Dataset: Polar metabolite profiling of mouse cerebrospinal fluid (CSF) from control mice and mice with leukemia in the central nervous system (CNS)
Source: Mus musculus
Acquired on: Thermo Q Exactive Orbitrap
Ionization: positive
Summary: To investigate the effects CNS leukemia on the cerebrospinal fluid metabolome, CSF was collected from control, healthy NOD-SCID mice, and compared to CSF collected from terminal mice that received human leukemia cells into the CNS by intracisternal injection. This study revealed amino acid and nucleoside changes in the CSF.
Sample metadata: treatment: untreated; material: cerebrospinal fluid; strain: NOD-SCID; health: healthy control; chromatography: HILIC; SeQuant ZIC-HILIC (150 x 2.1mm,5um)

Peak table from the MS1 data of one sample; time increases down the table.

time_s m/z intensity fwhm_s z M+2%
594 250.154 9.5e5 25 - -
594 153.071 4.7e5 13 - -
594 89.055 3.4e5 13 - -
594 144.157 2.9e5 56 - -
594 484.165 2.7e5 19 - -
594 318.176 2.6e5 11 - -
594 391.085 2.6e5 33 - -
594 334.124 2.3e5 14 - -
596 282.118 2.3e6 25 1 -
596 110.071 2.1e6 18 - -
596 223.118 1.7e6 16 - -
596 312.092 1.4e6 16 - -
596 194.066 1.3e6 25 - -
596 203.066 1.2e6 30 - -
596 318.081 1.1e6 29 - -
596 224.102 8.3e5 18 - -
596 331.113 4.1e5 57 - -
596 232.092 4.0e5 14 - -
596 70.065 3.8e5 14 - -
596 358.123 2.5e5 33 - -
596 361.075 2.4e5 30 - -
596 185.165 2.2e5 10 - -
597 164.055 8.0e5 24 - -
597 317.047 4.3e5 19 - -
597 242.126 3.2e5 11 - -
597 161.071 2.6e5 22 - -
597 365.126 2.4e5 11 - -
597 196.081 2.0e5 13 - -
599 329.061 1.6e6 18 - -
599 652.052 7.6e5 29 - -
599 301.102 5.5e5 38 - -
599 218.113 5.4e5 14 - -
599 262.050 5.1e5 21 - -
599 172.116 3.2e5 446 - -
599 175.023 3.2e5 38 - -
599 370.075 2.9e5 14 - -
599 222.060 2.7e5 25 - -
599 84.064 2.6e5 30 - -
599 273.071 2.4e5 14 - -
599 310.076 2.0e5 19 - -
600 544.011 9.7e5 14 1 -
600 482.149 6.8e5 27 - -
600 305.086 6.6e5 35 - -
600 219.133 4.6e5 13 - -
600 215.016 3.3e5 10 - -
600 125.107 3.1e5 154 - -
600 185.184 2.6e5 32 - -
600 193.053 2.5e5 11 - -
600 184.064 2.1e5 8 - -
602 221.076 2.2e6 65 1 -
602 139.055 1.8e6 11 - -
602 222.097 1.4e6 75 - -
602 459.074 1.2e6 14 - -
602 475.047 2.7e5 11 - -
602 256.030 2.5e5 11 - -
602 394.096 2.3e5 16 - -
603 321.044 1.4e6 16 - -
603 454.118 1.3e6 16 1 -
603 166.063 1.2e6 10 - -
603 602.155 1.1e6 13 1 -
603 437.091 1.1e6 19 1 -
603 279.118 1.0e6 18 - -
603 366.083 8.9e5 14 - -
603 271.092 7.9e5 37 - -
603 212.212 6.2e5 462 - -
603 234.076 4.9e5 32 - -
603 315.010 4.0e5 11 - -
603 315.081 3.8e5 43 - -
603 530.054 3.4e5 13 - -
603 156.085 3.2e5 32 - -
603 239.095 2.7e5 10 - -
603 377.070 1.9e5 6 - -
605 247.044 1.8e6 16 - -
605 321.053 1.1e6 14 - -
605 173.021 9.7e5 13 - -
605 176.055 8.7e5 19 - -
605 132.102 6.3e5 78 - -
605 442.118 5.7e5 18 - -
605 333.139 4.6e5 10 - -
605 98.984 3.8e5 10 - -
605 237.079 2.6e5 10 - -
607 201.039 4.6e5 19 - -
607 245.065 3.1e5 54 - -
608 277.150 1.8e6 13 - -
608 175.071 5.5e5 19 - -
608 287.158 4.0e5 14 - -
608 172.108 2.3e5 11 - -
610 359.060 1.0e6 25 - -
610 389.070 7.7e5 30 - -
610 192.067 5.7e5 16 - -
610 166.085 3.3e5 19 - -
610 171.028 2.9e5 22 - -
611 166.078 2.3e6 24 - -
611 270.044 8.4e5 18 - -
611 339.119 5.2e5 13 - -
611 74.098 3.4e5 19 - -
611 214.099 2.4e5 25 - -
611 146.165 2.3e5 8 - -
611 305.105 1.8e5 11 - -
613 166.077 1.9e6 18 - -
613 542.134 3.5e5 14 - -
613 74.024 2.7e5 22 - -
613 191.102 2.5e5 21 - -
613 157.097 2.2e5 11 - -
615 167.068 1.3e6 25 - -
615 100.112 1.0e6 465 - -
615 279.154 6.4e5 17 - -
615 89.071 6.2e5 220 - -
615 98.096 6.0e5 450 - -
615 90.091 5.0e5 451 - -
615 275.134 4.3e5 10 - -
615 72.044 4.2e5 35 - -
615 321.128 3.7e5 56 - -
615 213.040 3.2e5 11 - -
615 290.019 2.5e5 10 - -
615 179.074 2.0e5 14 - -
616 352.123 9.8e5 81 - -
616 175.082 8.3e5 14 - -
616 377.106 6.8e5 8 - -
616 248.123 5.4e5 18 - -
616 423.078 5.4e5 8 - -
616 166.130 5.0e5 14 - -
616 298.100 4.7e5 10 - -
616 263.076 4.4e5 41 - -
616 207.097 3.2e5 46 - -
616 166.087 2.7e5 14 - -
618 166.065 1.9e6 19 - -
618 166.080 8.2e5 29 - -
618 221.113 7.0e5 51 - -
618 166.060 4.4e5 27 - -
618 216.014 4.1e5 10 - -
618 234.024 3.9e5 16 - -
618 269.076 3.5e5 30 - -
618 428.139 3.3e5 22 - -
618 324.128 2.5e5 14 - -
618 103.039 2.5e5 16 - -
618 353.118 2.3e5 16 - -
618 311.086 2.3e5 22 - -
618 123.084 2.1e5 10 - -
619 374.107 9.0e5 40 - -
619 242.065 8.9e5 62 - -
619 166.128 6.4e5 29 - -
619 422.128 6.1e5 83 - -
619 384.093 4.8e5 25 - -
619 308.133 4.3e5 25 - -
619 197.055 2.5e5 16 - -
619 464.138 2.2e5 21 - -
621 215.066 9.7e5 17 - -
621 341.097 3.4e5 38 - -
623 305.097 1.5e6 21 - -
623 176.066 1.2e6 10 - -
623 288.071 1.0e6 43 - -
623 356.129 9.2e5 13 - -
623 320.108 8.4e5 14 - -
623 342.138 5.5e5 24 - -
623 305.145 4.0e5 10 - -
623 284.076 3.0e5 54 - -
623 150.064 2.8e5 17 - -
624 236.123 1.8e6 14 - -
624 350.107 1.1e6 59 - -
624 216.050 1.0e6 27 - -
624 335.107 9.2e5 25 - -
624 233.065 6.7e5 14 - -
624 303.081 6.6e5 57 - -
624 239.066 6.3e5 17 - -
624 235.056 5.8e5 25 - -
624 215.055 5.5e5 21 - -
624 428.083 5.2e5 24 - -
624 299.086 4.6e5 22 - -
624 394.133 4.5e5 91 - -
624 148.054 2.8e5 27 - -
624 252.118 2.8e5 6 - -
624 345.092 2.3e5 11 - -
626 326.107 1.2e6 25 - -
626 156.029 6.0e5 27 - -
626 382.133 5.5e5 75 - -
626 300.070 5.4e5 62 - -
626 273.071 4.9e5 19 - -
626 314.087 4.3e5 56 - -
626 305.049 3.6e5 22 - -
626 286.091 2.8e5 17 - -
626 171.040 2.6e5 13 - -
626 331.065 2.5e5 29 - -
627 233.026 7.8e5 13 - -
627 262.102 5.9e5 22 - -
627 292.113 4.3e5 43 - -
627 347.107 3.9e5 81 - -
627 446.092 3.4e5 17 - -
627 447.073 3.4e5 17 - -
627 85.028 3.3e5 21 - -
629 276.071 2.4e6 21 1 -
629 294.081 2.4e6 72 1 -
629 348.092 1.9e6 17 - -
629 206.066 1.9e6 17 - -
629 174.039 1.5e6 17 - -
629 312.128 1.4e6 14 - -
629 380.118 1.1e6 70 - -
629 177.066 7.9e5 37 - -
629 188.055 7.7e5 35 - -
629 436.107 6.8e5 59 - -
